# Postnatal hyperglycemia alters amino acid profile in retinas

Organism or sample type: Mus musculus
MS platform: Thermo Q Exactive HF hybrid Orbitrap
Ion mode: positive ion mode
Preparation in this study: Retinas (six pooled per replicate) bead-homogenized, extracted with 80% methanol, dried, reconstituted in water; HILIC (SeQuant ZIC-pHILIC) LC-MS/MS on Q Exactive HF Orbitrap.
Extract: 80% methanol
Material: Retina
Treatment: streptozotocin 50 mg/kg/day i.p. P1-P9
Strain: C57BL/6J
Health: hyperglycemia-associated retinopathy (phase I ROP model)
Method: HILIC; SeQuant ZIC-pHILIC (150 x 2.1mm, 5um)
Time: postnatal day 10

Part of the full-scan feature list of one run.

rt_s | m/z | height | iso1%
707 | 87.0294 | 2.6e5 | -
707 | 120.1021 | 1.7e5 | -
707 | 264.0470 | 1.6e5 | -
707 | 105.0934 | 1.2e5 | -
707 | 129.0740 | 1.2e5 | -
707 | 860.5799 | 1.1e5 | -
707 | 115.4044 | 8.0e4 | -
707 | 412.1126 | 7.7e4 | -
707 | 133.8409 | 7.7e4 | -
707 | 69.8123 | 7.1e4 | -
707 | 78.2666 | 5.7e4 | -
708 | 68.0502 | 3.7e5 | -
708 | 287.1363 | 3.3e5 | -
708 | 381.1029 | 2.6e5 | -
708 | 127.0867 | 1.7e5 | -
710 | 263.0497 | 2.1e5 | -
710 | 297.5877 | 1.8e5 | -
711 | 118.0864 | 3.1e5 | -
711 | 104.1092 | 2.7e5 | -
711 | 395.1610 | 2.5e5 | -
711 | 104.0332 | 1.8e5 | -
711 | 184.3750 | 1.2e5 | -
711 | 183.8475 | 8.0e4 | -
713 | 184.2092 | 3.0e5 | -
713 | 87.0590 | 2.9e5 | -
713 | 102.1283 | 2.3e5 | -
713 | 351.1095 | 1.6e5 | -
713 | 560.0789 | 1.4e5 | -
713 | 284.0322 | 1.1e5 | -
714 | 410.1795 | 3.3e5 | -
714 | 134.0164 | 2.4e5 | -
714 | 339.0924 | 2.2e5 | -
714 | 98.0606 | 1.9e5 | -
714 | 152.0145 | 1.3e5 | -
714 | 103.9958 | 8.2e4 | -
714 | 162.1127 | 8.0e4 | -
714 | 135.0418 | 7.8e4 | -
714 | 111.0556 | 7.4e4 | -
716 | 134.0725 | 2.6e5 | -
716 | 184.1639 | 2.5e5 | -
